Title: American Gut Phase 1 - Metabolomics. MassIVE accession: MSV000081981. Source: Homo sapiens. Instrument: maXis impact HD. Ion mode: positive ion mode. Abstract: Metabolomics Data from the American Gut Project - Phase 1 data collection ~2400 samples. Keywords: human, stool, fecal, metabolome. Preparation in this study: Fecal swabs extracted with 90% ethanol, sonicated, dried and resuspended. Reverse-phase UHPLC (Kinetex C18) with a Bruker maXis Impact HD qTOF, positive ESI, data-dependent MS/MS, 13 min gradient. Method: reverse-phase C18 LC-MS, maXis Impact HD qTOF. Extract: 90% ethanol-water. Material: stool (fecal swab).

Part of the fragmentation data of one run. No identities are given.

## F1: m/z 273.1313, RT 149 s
# m/z,rel. int.
273.134,100.0
199.064,12.0
185.116,8.3
204.145,8.1
177.863,7.5
212.104,6.1
166.092,5.9
209.095,5.9
260.026,5.1
171.064,4.9
182.082,4.9
208.095,4.7
259.101,4.5
248.026,4.3
195.095,4.1
149.061,3.7
245.061,3.7
129.101,3.5

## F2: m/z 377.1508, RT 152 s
# m/z,rel. int.
377.146,100.0
243.089,56.8
172.088,12.6
216.078,6.7
198.068,6.5
244.092,5.6
359.136,4.2
200.082,3.7

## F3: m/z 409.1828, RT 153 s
# m/z,rel. int.
409.183,100.0
407.191,17.6
210.114,1.3
349.183,1.3
323.011,1.0
148.045,1.0
84.080,0.9
207.055,0.9
267.148,0.9
339.260,0.9
227.105,0.8
294.089,0.8
332.156,0.8
348.125,0.8
188.106,0.7
244.126,0.7
136.076,0.7
143.087,0.7

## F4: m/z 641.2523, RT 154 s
# m/z,rel. int.
371.227,100.0
133.086,28.5
89.060,20.7
372.231,18.0
156.013,17.2
271.032,16.0
177.113,12.1
221.139,3.4

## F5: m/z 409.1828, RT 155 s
# m/z,rel. int.
407.190,100.0
349.184,13.2
409.188,10.6

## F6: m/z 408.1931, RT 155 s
# m/z,rel. int.
408.193,100.0
349.185,57.1
350.191,9.9

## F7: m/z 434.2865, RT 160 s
# m/z,rel. int.
415.254,100.0
133.087,41.1
89.060,38.2
432.281,32.0
177.113,20.6
416.258,19.8
227.105,9.3
221.140,6.5
417.260,5.6
371.228,3.6
134.090,3.1

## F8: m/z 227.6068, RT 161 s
# m/z,rel. int.
205.093,100.0
161.067,63.8
183.081,47.7
207.054,37.8
189.048,27.7
163.028,25.9
139.053,23.5
145.020,21.8
181.040,10.8
174.072,9.2
131.088,7.6
119.001,6.8
145.097,5.7
100.993,5.4
225.066,5.4
126.043,5.2
143.005,4.9
206.097,4.7

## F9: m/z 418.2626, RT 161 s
# m/z,rel. int.
89.060,100.0
133.087,91.9
416.258,87.3
177.113,42.7
134.090,40.9
178.117,28.1
90.064,21.6
415.255,12.0
222.143,8.9
372.231,7.5
221.140,7.0
328.206,6.6
87.045,4.8
179.118,3.7
135.093,3.5
418.263,3.4
91.063,3.2
265.166,3.1

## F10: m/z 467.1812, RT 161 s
# m/z,rel. int.
467.181,100.0
465.199,34.7
189.043,10.3
251.085,9.7
407.194,7.2
409.183,7.0
249.042,6.6
292.062,6.6
207.053,6.4
225.064,6.4
365.153,5.5
380.122,5.3
277.095,5.1
233.068,4.7
248.038,4.7
175.012,4.4
379.167,4.0
449.147,3.7

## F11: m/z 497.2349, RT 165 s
# m/z,rel. int.
497.236,100.0
495.242,13.8
477.263,1.2
244.099,1.1
233.046,1.0
357.135,1.0
318.144,1.0
318.078,0.9
175.150,0.8
239.113,0.8
441.008,0.8
495.036,0.8
349.188,0.8
145.017,0.7
419.238,0.7
237.094,0.7
471.694,0.7
120.082,0.7

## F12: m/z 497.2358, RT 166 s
# m/z,rel. int.
497.236,100.0
495.242,41.5
437.238,4.9
249.122,1.9
301.132,1.3

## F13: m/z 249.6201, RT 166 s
# m/z,rel. int.
227.105,100.0
207.055,50.6
233.070,45.3
183.079,43.7
205.093,42.1
161.066,41.9
189.043,33.9
163.029,23.7
139.052,19.3
145.018,18.9
196.085,12.5
174.074,10.1
152.063,8.0
218.099,6.8
187.034,5.8
225.062,5.2
234.076,5.0
235.073,4.5

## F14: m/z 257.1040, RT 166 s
# m/z,rel. int.
257.105,100.0
160.047,40.6
182.066,29.7
205.015,24.7
235.089,21.1
138.032,19.6
147.040,18.8
226.084,15.6
204.070,15.4
178.998,15.1
160.989,10.7
160.198,8.8
249.094,8.1
183.068,7.8
133.088,7.5
161.048,7.1
85.101,6.8
201.026,6.5

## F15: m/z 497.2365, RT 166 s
# m/z,rel. int.
495.242,100.0
497.238,28.1
437.237,13.6

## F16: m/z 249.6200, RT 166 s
# m/z,rel. int.
227.106,100.0
161.066,36.3
233.070,34.9
183.078,34.2
207.055,31.0
189.042,30.5
205.092,26.3
163.029,23.3
196.087,21.4
145.018,15.4
218.099,9.8
174.073,8.8
181.039,8.4
139.053,8.1
164.032,6.8
162.069,6.6
126.044,5.9
124.991,5.7

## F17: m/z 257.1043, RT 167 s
# m/z,rel. int.
257.105,100.0
147.039,46.1
138.033,31.0
204.074,14.5
205.012,13.3
181.063,12.2
249.044,11.7
160.049,11.4
161.067,11.2
89.061,11.0
139.031,10.0
227.107,9.1
126.049,8.9
207.021,8.6
235.094,7.8
207.057,7.7
205.088,7.5
168.056,7.4

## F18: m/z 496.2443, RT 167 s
# m/z,rel. int.
496.245,100.0
437.236,45.0
438.243,7.7
439.237,2.2

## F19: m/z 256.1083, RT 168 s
# m/z,rel. int.
256.109,100.0
207.050,14.9
227.106,13.9
155.050,12.8
138.032,11.1
137.061,10.8
163.028,10.6
233.071,9.6
160.049,8.8
189.032,8.8
204.074,8.8
196.091,8.6
139.049,8.3
144.997,8.3
184.087,8.3
239.147,8.3
111.084,8.1
183.073,7.8

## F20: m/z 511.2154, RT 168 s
# m/z,rel. int.
509.221,100.0
511.214,34.3
451.218,15.7
393.213,6.4
452.218,6.1

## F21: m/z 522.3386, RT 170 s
# m/z,rel. int.
503.307,100.0
520.333,91.0
133.087,49.0
89.060,47.7
177.113,23.7
504.310,21.8
221.139,7.8
522.338,4.7
505.314,4.7
271.132,4.2
265.166,3.9
87.045,3.8
134.090,3.7

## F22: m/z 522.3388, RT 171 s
# m/z,rel. int.
503.307,100.0
520.333,89.7
133.087,48.0
89.060,46.2
177.113,21.0
504.309,20.6
271.130,9.3
221.139,7.1
522.339,4.7
505.311,4.6
265.164,3.7
87.044,3.7
134.090,3.3
309.192,3.0

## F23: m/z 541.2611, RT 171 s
# m/z,rel. int.
541.261,100.0
539.269,21.8
481.261,2.0
271.125,1.7
437.247,0.8
462.357,0.7
503.333,0.7

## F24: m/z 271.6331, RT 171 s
# m/z,rel. int.
249.119,100.0
233.070,61.0
251.081,50.2
189.044,46.5
227.106,44.5
161.066,38.6
207.054,38.1
145.018,27.7
163.028,22.5
183.081,21.3
205.092,21.3
174.072,15.7
196.087,15.3
240.112,10.5
234.076,8.3
250.122,8.1
89.061,7.9
215.060,7.9

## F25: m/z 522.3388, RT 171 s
# m/z,rel. int.
503.307,100.0
520.333,88.2
89.060,49.0
133.087,45.5
177.113,20.2
504.310,19.7
221.140,7.4
271.133,7.3
505.312,4.8
522.340,4.5
87.045,3.7
265.165,3.7

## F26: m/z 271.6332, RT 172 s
# m/z,rel. int.
249.119,100.0
233.069,33.8
251.080,33.3
163.029,28.7
227.105,28.6
189.044,28.4
207.056,27.6
161.065,25.0
183.082,17.5
145.019,13.0
218.100,12.2
205.092,11.7
240.113,11.7
89.060,11.2
196.087,11.2
225.065,9.9
208.058,5.0
174.074,4.5

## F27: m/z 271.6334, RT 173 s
# m/z,rel. int.
249.119,100.0
233.071,39.5
227.106,33.6
207.056,32.4
251.081,25.6
189.044,20.3
163.031,14.8
145.020,14.5
161.063,13.5
218.103,12.6
259.085,10.8
205.089,10.5
183.078,10.3
139.053,10.0
196.089,10.0
219.107,8.1
181.040,5.9
252.127,5.4

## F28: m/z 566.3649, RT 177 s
# m/z,rel. int.
564.359,100.0
547.332,66.0
133.087,39.5
89.060,36.8
548.336,16.2
177.113,14.4
566.365,5.9
221.139,3.9
265.166,3.2
549.337,3.2

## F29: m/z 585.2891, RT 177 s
# m/z,rel. int.
583.293,100.0
585.289,30.1
525.288,12.0
526.291,4.0

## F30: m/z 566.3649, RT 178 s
# m/z,rel. int.
564.359,100.0
547.332,63.2
89.060,34.1
133.087,29.9
177.113,16.6
548.336,15.0
566.366,6.7
221.139,5.1
549.337,4.6
87.045,3.1

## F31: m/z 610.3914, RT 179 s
# m/z,rel. int.
608.385,100.0
591.359,44.9
133.087,35.4
89.060,34.1
177.113,13.4
592.361,12.6
610.391,6.2

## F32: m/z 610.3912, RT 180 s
# m/z,rel. int.
608.385,100.0
591.359,44.7
133.087,31.4
89.060,29.0
177.113,13.2
592.362,12.5
610.390,6.3
221.140,3.4

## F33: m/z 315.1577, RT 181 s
# m/z,rel. int.
315.158,100.0
251.082,8.6
293.147,7.3
233.071,6.2
207.057,4.7
277.096,4.5
240.113,3.8
145.019,3.6
271.135,3.4
189.045,3.4
218.100,3.2
196.087,2.7
89.061,2.4
205.093,2.2
163.029,1.9
227.108,1.8
166.092,1.6
139.054,1.5

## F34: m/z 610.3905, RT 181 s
# m/z,rel. int.
608.385,100.0
591.358,46.1
133.087,30.4
89.060,30.3
592.362,13.8
177.113,13.1
610.390,6.8

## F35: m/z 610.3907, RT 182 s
# m/z,rel. int.
608.385,100.0
591.359,48.7
133.087,33.4
89.060,33.3
592.362,12.5
177.113,11.6
610.391,6.8
221.140,3.7
87.044,3.5
593.366,3.3

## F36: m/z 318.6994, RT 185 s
# m/z,rel. int.
89.060,100.0
133.087,86.7
177.113,34.0
155.100,26.0
124.082,24.3
102.068,22.6
80.055,17.4
146.095,10.1
199.127,6.8
221.140,6.5
134.091,5.4
111.074,4.7
87.044,3.9
168.108,3.6

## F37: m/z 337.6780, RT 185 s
# m/z,rel. int.
89.060,100.0
315.158,98.3
166.091,57.9
188.104,48.5
207.055,44.2
233.072,33.9
144.078,33.8
251.080,33.4
133.086,27.4
189.044,22.8
210.116,22.8
315.659,20.1
329.189,19.2
163.030,18.5
277.093,18.5
240.115,18.1
196.085,17.7
145.018,17.5

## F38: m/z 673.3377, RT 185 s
# m/z,rel. int.
671.346,100.0
673.341,91.4
613.343,9.0
614.341,3.5

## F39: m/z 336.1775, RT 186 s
# m/z,rel. int.
89.060,100.0
188.104,64.5
133.087,64.0
144.080,52.9
177.114,52.2
166.089,51.8
315.161,48.9
233.071,38.1
207.051,32.2
189.046,29.7
277.095,29.1
240.115,25.7
321.122,24.1
329.193,24.1
251.081,22.2
315.660,19.5
210.122,18.4
221.140,15.6

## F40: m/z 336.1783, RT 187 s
# m/z,rel. int.
166.092,100.0
89.061,95.2
133.089,78.6
315.154,50.0
182.082,48.9
189.046,46.6
210.117,36.0
277.096,32.9
188.109,29.7
145.022,28.9
144.079,27.4
218.098,26.3
321.115,26.0
233.070,25.4
177.110,25.1
251.081,21.7
271.129,21.7
318.705,21.4

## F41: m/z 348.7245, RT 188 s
# m/z,rel. int.
89.060,100.0
133.087,80.3
177.113,45.9
155.100,25.2
221.140,23.3
199.127,16.9
124.082,15.4
80.055,14.1
144.077,13.3
166.088,12.1
340.209,11.3
102.068,10.7
134.091,8.2
146.096,5.2
347.169,5.0
309.192,4.6
265.165,4.5
90.062,4.0

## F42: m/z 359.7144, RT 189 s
# m/z,rel. int.
89.060,100.0
133.086,70.0
188.106,57.9
166.091,52.1
144.078,42.8
351.203,33.9
210.119,25.6
337.172,22.8
177.116,19.4
277.096,18.1
207.056,17.5
189.046,15.7
218.100,14.4
233.071,13.1
351.706,13.0
232.132,11.5
240.112,10.5
337.674,9.8

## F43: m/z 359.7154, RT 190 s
# m/z,rel. int.
133.086,100.0
89.060,92.6
166.092,71.0
188.104,46.7
351.204,45.6
144.078,41.6
337.172,35.7
221.139,24.8
177.114,20.6
337.670,18.2
233.069,17.9
207.055,14.5
161.061,13.3
210.122,13.3
340.719,11.0
155.100,10.9
191.098,10.6
321.123,10.6

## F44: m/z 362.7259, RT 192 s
# m/z,rel. int.
89.060,100.0
133.087,86.0
177.113,46.0
155.100,22.7
124.082,21.6
102.069,19.8
80.055,18.8
146.095,13.7
221.140,8.6
199.127,7.0
111.075,5.4
87.045,4.8
134.090,4.3
164.105,3.6
90.064,3.3

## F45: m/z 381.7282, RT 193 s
# m/z,rel. int.
89.060,100.0
133.086,64.0
373.213,55.4
166.092,45.6
188.104,44.6
144.077,43.1
177.113,36.2
210.117,32.1
232.130,14.8
254.143,11.8
124.082,11.7
373.716,11.2
362.730,11.1
221.141,10.9
359.185,9.8
207.056,9.3
233.073,8.9
276.155,7.8

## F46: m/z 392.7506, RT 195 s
# m/z,rel. int.
89.061,100.0
133.087,75.6
177.114,44.4
199.127,21.9
221.140,21.7
155.100,17.6
166.091,14.4
391.196,11.2
102.069,10.5
384.236,10.4
144.078,9.7
210.119,8.9
188.105,7.4
265.166,6.5
124.083,6.4
80.055,6.3
243.154,6.2
146.096,5.9

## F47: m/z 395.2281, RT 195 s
# m/z,rel. int.
89.060,100.0
133.087,85.4
177.113,40.1
166.091,30.2
188.105,29.4
144.078,29.1
221.142,15.8
155.101,12.0
210.118,11.9
232.132,7.7
199.127,7.1
102.068,5.7
80.055,5.6
124.083,5.5
243.154,5.4
395.228,5.3
283.173,4.6
134.090,4.6

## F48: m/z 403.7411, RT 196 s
# m/z,rel. int.
89.060,100.0
133.087,75.3
395.228,52.9
188.103,38.8
210.118,34.4
166.092,34.1
177.113,30.7
144.079,26.1
384.236,17.2
232.131,13.9
221.139,13.2
395.730,12.6
384.739,11.6
254.146,8.1
155.100,6.2
243.153,6.1
265.169,5.1
233.069,4.9

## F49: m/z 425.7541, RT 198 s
# m/z,rel. int.
89.060,100.0
133.087,87.8
188.104,53.9
417.240,52.6
166.091,49.5
177.113,38.2
144.078,25.3
417.742,25.1
232.130,24.5
210.118,22.2
254.144,21.4
406.251,20.8
221.139,20.4
276.156,9.4
134.091,8.0
298.170,7.6
418.244,7.3
414.763,6.8

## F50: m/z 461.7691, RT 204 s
# m/z,rel. int.
89.060,100.0
133.087,89.7
177.113,41.1
166.091,33.6
144.078,29.8
188.105,25.0
221.139,21.8
210.118,14.1
232.130,13.5
134.090,9.8
155.101,9.1
199.126,9.1
90.064,5.9
131.072,5.8
243.155,5.3
87.045,4.9
265.164,4.8
254.145,4.5

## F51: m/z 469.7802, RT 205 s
# m/z,rel. int.
89.061,100.0
133.087,99.8
177.113,69.6
461.266,36.5
188.104,35.3
166.091,26.8
144.079,20.7
221.141,18.4
232.132,17.9
210.116,14.9
458.787,14.0
199.127,13.7
254.143,12.3
155.099,11.5
450.280,10.5
461.768,10.5
462.280,10.4
450.777,10.0

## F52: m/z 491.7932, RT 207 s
# m/z,rel. int.
89.061,100.0
133.086,92.8
177.113,62.9
483.280,46.4
188.105,21.4
155.102,18.6
483.784,18.2
210.117,18.0
166.092,17.4
232.130,16.1
144.079,15.8
87.046,14.2
491.791,13.4
199.127,12.6
472.288,12.5
124.081,12.4
221.139,12.4
254.144,12.4

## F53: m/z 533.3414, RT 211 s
# m/z,rel. int.
89.060,100.0
133.086,75.0
527.307,69.1
177.114,48.8
524.830,44.5
210.119,32.8
221.139,24.1
166.090,21.5
188.106,21.1
527.815,19.9
531.288,18.3
232.128,18.0
276.155,17.2
533.339,16.4
243.153,16.0
254.144,16.0
525.326,12.1
144.079,10.4

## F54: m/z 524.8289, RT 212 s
# m/z,rel. int.
89.060,100.0
133.086,97.2
177.113,66.2
188.104,31.0
221.139,29.1
166.092,23.2
523.274,18.1
199.128,17.0
210.117,16.2
243.153,15.6
232.130,15.6
265.168,14.9
144.077,14.7
254.144,11.4
155.099,7.2
516.313,6.3
131.072,6.1
524.830,5.9

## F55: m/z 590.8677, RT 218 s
# m/z,rel. int.
133.087,100.0
89.060,85.4
177.113,52.7
589.313,20.9
221.141,18.8
166.093,16.2
243.153,15.0
210.117,12.5
232.131,10.6
188.105,9.8
590.876,9.8
199.126,9.3
254.142,9.0
144.077,8.5
124.082,8.3
582.357,6.8
265.167,6.5
134.089,6.4

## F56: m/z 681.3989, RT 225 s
# m/z,rel. int.
133.087,100.0
89.061,96.5
177.112,57.6
681.396,22.1
677.864,20.4
221.140,19.3
265.163,15.4
678.923,15.4
166.091,14.6
232.130,13.5
678.359,12.5
124.083,10.3
679.420,10.3
254.147,10.1
295.699,9.7
117.090,9.5
131.072,9.4
188.102,9.4

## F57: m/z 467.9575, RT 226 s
# m/z,rel. int.
133.087,100.0
89.060,68.7
177.114,56.0
221.141,21.8
199.125,18.2
80.055,17.4
146.095,14.7
102.068,14.5
155.101,13.2
166.092,13.2
124.082,11.9
210.115,11.7
265.170,11.7
144.080,10.8
254.143,10.5
215.128,10.4
188.105,8.2
87.047,7.8

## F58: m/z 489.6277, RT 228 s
# m/z,rel. int.
133.087,100.0
89.060,96.4
177.113,61.4
102.068,31.6
155.101,30.3
124.081,29.9
221.141,26.2
199.126,19.4
80.055,18.3
166.092,17.9
146.095,15.5
111.074,14.7
144.078,13.2
168.109,12.6
87.046,11.5
134.089,11.3
188.106,10.0
254.148,7.9

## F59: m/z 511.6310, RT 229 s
# m/z,rel. int.
133.087,100.0
89.060,99.6
177.113,57.1
166.091,50.2
215.127,41.6
124.081,31.7
221.140,28.5
144.080,24.1
188.108,20.3
155.101,16.5
210.117,15.3
232.130,14.2
276.158,13.4
146.095,12.5
265.160,11.0
80.056,10.7
254.146,9.8
393.217,9.4

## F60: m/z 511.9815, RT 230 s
# m/z,rel. int.
133.087,100.0
89.061,95.0
177.113,47.1
166.092,21.5
221.139,20.6
124.081,19.1
215.130,18.9
144.077,17.6
188.104,14.5
199.127,13.8
155.101,12.6
232.133,11.5
102.069,11.2
117.093,9.5
243.154,9.3
90.064,9.3
146.095,8.2
254.143,8.1

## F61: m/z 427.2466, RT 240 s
# m/z,rel. int.
427.244,100.0
425.260,4.4
163.119,3.6
175.093,3.2
311.202,3.2
265.997,2.9
425.127,2.9
425.200,2.8
199.131,2.7
109.097,2.6
213.173,2.6
402.067,2.6
249.167,2.4
367.177,2.4
389.103,2.4
116.070,2.4
301.059,2.4
372.283,2.4

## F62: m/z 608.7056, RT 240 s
# m/z,rel. int.
177.113,100.0
133.086,98.0
89.060,77.8
199.128,34.4
102.068,31.6
155.100,30.7
221.136,29.9
265.166,26.3
134.091,15.3
124.082,13.9
87.046,12.4
168.107,12.4
80.055,11.4
180.102,10.5
309.195,9.4
144.079,9.3
254.755,9.3
175.098,9.0

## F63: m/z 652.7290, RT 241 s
# m/z,rel. int.
133.086,100.0
89.061,67.1
177.113,60.5
221.140,42.0
87.043,18.9
309.192,18.1
155.101,14.6
188.105,14.5
175.099,14.3
117.090,12.1
146.093,12.1
276.157,11.5
243.150,11.4
80.057,9.9
199.126,9.9
265.170,9.9
650.414,9.8
166.096,9.7

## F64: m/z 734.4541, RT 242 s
# m/z,rel. int.
734.449,100.0
215.129,89.4
303.182,21.4
89.059,19.0
177.112,18.8
699.396,16.7
260.137,15.4
726.398,15.4
259.155,15.1
403.258,12.8
197.121,12.5
206.111,12.3
216.133,11.3
304.179,11.0
175.102,10.2
424.194,10.2
532.550,10.0
499.991,8.9

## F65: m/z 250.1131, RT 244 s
# m/z,rel. int.
250.113,100.0
182.049,77.5
194.048,31.3
130.129,7.1
182.080,6.9
84.046,6.0
170.002,5.8
207.040,5.8
135.106,5.6
205.124,5.4
213.107,5.2
183.057,5.0
201.166,4.8
167.022,4.5
237.134,4.5
166.852,4.1
198.963,4.1

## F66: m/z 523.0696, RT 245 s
# m/z,rel. int.
89.060,100.0
133.086,81.0
177.113,45.4
124.083,39.3
80.055,38.4
221.135,37.5
146.093,28.4
102.068,24.4
131.069,15.7
87.042,14.8
155.099,14.0
115.075,13.1
199.137,12.7
232.134,12.0
521.291,12.0
175.098,11.8
504.276,10.9
265.169,10.7

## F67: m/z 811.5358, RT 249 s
# m/z,rel. int.
405.264,100.0
387.254,78.2
369.244,54.6
351.233,48.5
406.268,29.5
407.280,27.5
323.238,22.5
388.256,14.5
370.248,14.2
352.237,12.9
371.257,12.9
305.226,12.0
389.268,10.8
333.220,9.5
325.251,7.4
353.247,7.3
408.280,5.5
243.141,5.2

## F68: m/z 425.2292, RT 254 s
# m/z,rel. int.
425.229,100.0
143.108,10.9
423.224,5.0
276.170,2.8
423.150,2.2
387.278,2.1
105.034,2.0
144.111,2.0
83.011,1.9
423.279,1.9
334.199,1.8
358.181,1.8
334.237,1.7
407.290,1.7
120.081,1.7
177.034,1.6
317.217,1.6
405.256,1.6

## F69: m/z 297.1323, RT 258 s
# m/z,rel. int.
297.133,100.0
295.157,20.7
237.105,17.0
95.083,14.2
235.131,13.0
161.134,7.6
236.135,6.9
135.120,5.1
142.078,4.5
233.045,4.3
267.035,4.1
176.113,4.0
237.071,4.0
245.131,4.0
159.111,3.7
264.803,3.7
105.044,3.6
283.907,3.6

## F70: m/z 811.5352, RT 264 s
# m/z,rel. int.
407.280,100.0
353.249,77.9
389.270,47.1
371.258,31.7
405.264,28.9
369.242,28.7
408.283,25.6
354.252,19.9
387.254,19.7
243.139,18.4
307.243,14.3
335.237,12.4
351.233,10.6
390.273,9.8
406.268,7.6
372.262,6.5
370.247,5.7
213.165,5.7

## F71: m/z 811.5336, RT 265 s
# m/z,rel. int.
407.279,100.0
353.249,81.3
389.269,46.5
405.264,35.1
371.259,34.7
369.243,28.1
408.283,28.0
387.254,20.0
243.139,18.9
307.242,15.7
354.253,14.0
335.239,12.3
390.273,11.2
406.268,10.2
370.247,8.8
351.233,7.6
372.262,7.0
245.156,6.3

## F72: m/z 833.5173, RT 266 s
# m/z,rel. int.
429.262,100.0
427.246,70.1
407.281,24.8
430.266,22.8
428.249,17.9
833.518,12.5
353.249,11.2
424.307,10.3
371.260,7.5
389.266,7.1
408.282,6.1
831.497,5.9
629.389,4.7
628.383,4.1
628.889,4.1
354.252,3.8
243.138,3.2
390.270,3.1

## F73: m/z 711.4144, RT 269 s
# m/z,rel. int.
711.409,100.0
411.224,17.4
708.470,15.3
533.234,11.7
597.735,11.2
363.852,10.6
551.297,10.6
703.942,10.4
469.241,10.1
644.018,9.5
709.336,9.3
369.197,9.0
393.213,9.0
488.187,9.0
183.141,8.7
395.138,8.7
667.380,8.7
655.284,8.4

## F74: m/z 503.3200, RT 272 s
# m/z,rel. int.
503.320,100.0
501.277,15.1
202.132,13.6
501.347,12.6
500.306,12.4
501.247,12.4
311.223,11.1
176.136,10.9
133.087,10.6
500.378,10.4
141.076,10.2
311.280,10.2
131.102,9.7
210.122,9.7
501.195,9.4
205.134,9.2
95.084,8.9
500.230,8.7
